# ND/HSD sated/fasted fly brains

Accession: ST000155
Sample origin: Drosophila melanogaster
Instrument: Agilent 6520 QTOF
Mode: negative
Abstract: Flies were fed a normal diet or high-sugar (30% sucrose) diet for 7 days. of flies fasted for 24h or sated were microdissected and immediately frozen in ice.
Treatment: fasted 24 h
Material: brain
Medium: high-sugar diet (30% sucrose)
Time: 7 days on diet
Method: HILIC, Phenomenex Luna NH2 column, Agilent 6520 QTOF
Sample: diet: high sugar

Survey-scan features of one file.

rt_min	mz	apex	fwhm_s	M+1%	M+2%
11.33	310.899	1.1e3	41	-	-
11.33	258.919	9.7e2	9	-	-
11.33	352.856	7.1e2	53	-	-
11.35	193.055	9.3e2	16	-	-
11.40	122.967	1.1e3	51	-	-
11.40	254.904	7.6e2	17	-	-
11.43	171.140	8.8e2	13	-	-
11.43	204.911	7.3e2	9	-	-
11.43	177.040	7.3e2	17	-	-
11.45	188.938	1.2e3	50	-	-
11.45	254.960	1.2e3	33	-	-
11.45	984.003	8.6e2	17	-	-
11.48	131.045	1.5e3	16	-	-
11.50	249.036	1.5e3	25	-	-
11.52	272.007	7.1e2	17	-	-
11.55	116.968	1.3e3	8	-	-
11.55	325.018	8.9e2	18	-	-
11.55	364.891	8.7e2	21	-	-
11.57	524.298	1.8e3	10	25	-
11.57	233.923	1.6e3	84	-	-
11.57	234.922	1.3e3	42	-	-
11.57	691.971	1.1e3	22	-	-
11.57	364.886	8.7e2	44	-	-
11.58	256.852	7.2e2	7	-	-
11.63	217.002	6.8e2	44	-	-
11.67	212.020	1.5e3	31	-	-
11.67	171.140	7.2e2	9	-	-
11.68	245.150	8.3e2	5	-	-
11.68	221.997	8.1e2	11	-	-
11.70	227.201	6.6e2	29	-	-
11.73	722.473	1.8e3	12	97	-
11.73	709.960	9.4e2	20	-	-
11.75	711.476	1.4e3	28	-	-
11.75	602.222	8.1e2	18	-	-
11.75	544.263	7.8e2	11	-	-
11.78	227.200	7.2e2	63	-	-
11.80	580.239	1.1e3	13	-	-
11.82	709.467	8.6e2	15	-	-
11.82	275.931	6.3e2	13	-	-
11.83	212.839	8.3e2	13	-	-
11.83	388.711	6.9e2	12	-	-
11.85	208.844	1.4e3	15	-	-
11.85	460.646	9.3e2	15	-	-
11.87	380.904	1.9e3	11	22	-
11.87	328.754	1.7e3	15	-	-
11.87	458.654	8.0e2	11	-	-
11.87	578.561	6.8e2	13	-	-
11.88	331.917	1.8e3	13	-	-
11.88	186.113	1.8e3	10	-	-
11.88	210.842	1.7e3	19	-	-
11.88	336.898	1.5e3	21	31	-
11.88	558.593	1.3e3	9	-	-
11.88	518.605	1.2e3	14	-	-
11.88	562.588	1.2e3	12	-	-
11.88	261.056	1.1e3	29	-	-
11.88	516.608	1.1e3	11	-	-
11.88	311.911	1.0e3	16	-	-
11.88	249.038	9.4e2	5	-	-
11.88	434.893	9.4e2	9	-	-
11.88	576.562	8.2e2	11	-	-
11.88	458.648	7.9e2	16	-	-
11.88	498.641	7.1e2	11	-	-
11.90	260.919	1.8e3	14	-	-
11.90	504.630	1.8e3	10	-	-
11.90	560.589	1.7e3	14	-	-
11.90	384.718	1.6e3	10	-	-
11.90	324.761	1.6e3	10	-	-
11.90	284.774	1.1e3	19	-	-
11.90	506.628	1.0e3	11	-	-
11.90	154.880	1.0e3	20	-	-
11.90	564.584	9.1e2	9	-	-
11.90	379.908	8.9e2	9	-	-
11.90	462.642	8.3e2	11	-	-
11.90	198.957	7.6e2	21	-	-
11.90	448.666	7.4e2	6	-	-
11.90	96.922	7.4e2	21	-	-
11.90	440.871	7.4e2	16	-	-
11.90	382.719	6.9e2	11	-	-
11.90	580.559	6.7e2	10	-	-
11.90	342.732	6.4e2	14	-	-
11.92	500.635	2.0e3	11	-	-
11.92	442.675	1.9e3	15	-	-
11.92	446.671	1.6e3	14	-	-
11.92	386.716	1.4e3	12	-	-
11.92	600.206	9.2e2	13	-	-
11.92	520.602	8.6e2	13	-	-
11.92	440.676	8.1e2	18	-	-
11.95	578.224	1.4e3	9	-	-
11.95	542.249	1.3e3	10	-	-
11.95	248.838	7.6e2	10	-	-
11.97	250.836	8.9e2	14	-	-
11.97	432.724	7.1e2	6	-	-
11.97	490.681	6.5e2	5	-	-
11.97	132.921	6.4e2	22	-	-
11.98	316.809	1.3e3	8	-	-
11.98	314.810	1.1e3	6	-	-
11.98	374.764	9.7e2	5	-	-
12.00	198.894	1.8e3	11	-	-
12.00	422.770	1.1e3	5	-	-
12.00	200.888	1.0e3	19	-	-
12.00	260.843	1.0e3	5	-	-
12.00	232.998	7.1e2	15	-	-
12.00	480.726	6.6e2	8	-	-
12.02	238.886	1.7e3	4	-	-
12.02	118.968	1.6e3	33	-	-
12.02	362.817	1.2e3	21	-	-
12.02	298.841	1.0e3	8	-	-
12.02	296.846	1.0e3	7	-	-
12.02	404.809	9.9e2	6	-	-
12.02	200.886	9.9e2	8	-	-
12.02	697.462	9.7e2	21	-	-
12.02	285.098	7.1e2	20	-	-
12.02	94.979	6.3e2	9	-	-
12.03	364.810	1.2e3	7	-	-
12.03	248.892	1.1e3	4	-	-
12.03	230.916	1.1e3	9	-	-
12.03	306.853	1.1e3	29	-	-
12.03	420.776	1.1e3	12	-	-
12.03	146.983	8.6e2	9	-	-
12.03	362.894	8.2e2	5	-	-
12.03	187.041	8.1e2	9	-	-
12.03	296.850	7.9e2	9	-	-
12.03	526.749	6.6e2	12	-	-
12.03	470.774	6.3e2	10	-	-
12.05	171.027	1.1e3	17	-	-
12.05	362.973	1.1e3	39	-	-
12.05	280.896	7.2e2	7	-	-
12.05	178.983	6.7e2	43	-	-
12.05	224.933	6.7e2	15	-	-
12.05	346.850	6.3e2	14	-	-
12.07	304.857	2.0e3	24	-	-
12.07	1034.990	9.1e2	48	-	-
12.07	697.968	8.0e2	27	-	-
12.07	314.917	7.3e2	10	-	-
12.07	193.050	7.2e2	22	-	-
12.08	238.890	1.4e3	12	-	-
12.08	180.929	1.3e3	13	-	-
12.08	262.932	1.3e3	12	-	-
12.08	540.233	1.0e3	13	-	-
12.08	174.921	7.5e2	24	-	-
12.08	386.849	6.3e2	10	-	-
12.10	222.934	2.0e3	27	-	-
12.10	410.822	1.3e3	28	-	-
12.10	344.940	1.1e3	13	-	-
12.10	320.972	9.3e2	16	-	-
12.13	412.817	9.0e2	24	-	-
12.13	174.953	8.1e2	20	-	-
12.15	286.898	2.0e3	31	-	-
12.15	288.893	9.4e2	10	-	-
12.15	368.834	6.9e2	5	-	-
12.17	494.248	8.2e2	12	-	-
12.17	516.788	7.9e2	10	-	-
12.18	320.901	8.9e2	10	-	-
12.18	408.833	6.5e2	11	-	-
12.22	494.255	6.7e2	8	-	-
12.23	248.895	1.2e3	35	-	-
12.23	458.827	9.6e2	30	-	-
12.23	440.863	7.0e2	14	-	-
12.25	387.024	1.8e3	37	-	-
12.25	164.976	1.1e3	11	-	-
12.25	344.857	1.0e3	18	-	-
12.25	204.914	6.3e2	14	-	-
12.27	354.859	1.4e3	37	-	-
12.27	328.896	1.3e3	34	-	-
12.27	468.939	6.6e2	11	-	-
12.28	257.043	9.9e2	13	-	-
12.28	410.894	7.3e2	12	-	-
12.30	310.933	1.2e3	9	-	-
12.30	450.821	9.0e2	26	-	-
12.32	198.898	9.3e2	11	-	-
12.33	402.824	6.6e2	4	-	-
12.35	280.970	1.6e3	36	-	-
12.35	434.945	1.1e3	45	-	-
12.35	492.989	8.9e2	38	-	-
12.35	376.904	6.7e2	22	-	-
12.35	468.785	6.3e2	9	-	-
12.37	180.926	9.7e2	10	-	-
12.37	340.989	9.1e2	41	-	-
12.37	288.893	8.6e2	18	-	-
12.37	280.898	7.2e2	22	-	-
12.40	408.830	8.0e2	36	-	-
12.42	177.984	8.5e2	27	-	-
12.42	238.955	7.7e2	30	-	-
12.42	427.015	7.2e2	6	-	-
12.45	143.020	8.0e2	29	-	-
12.47	392.854	1.1e3	15	-	-
12.47	358.945	1.0e3	8	-	-
12.47	320.906	7.0e2	14	-	-
12.48	450.829	7.4e2	39	-	-
12.48	506.828	6.5e2	8	-	-
12.52	99.006	8.7e2	30	-	-
12.52	384.953	7.4e2	11	-	-
12.53	336.957	7.1e2	36	-	-
12.55	376.901	8.6e2	23	-	-
12.57	258.986	1.5e3	54	-	-
12.57	358.942	1.3e3	17	-	-
12.57	230.924	1.3e3	20	-	-
12.57	304.937	1.1e3	11	-	-
12.57	143.107	1.0e3	51	-	-
12.57	368.882	7.7e2	8	-	-
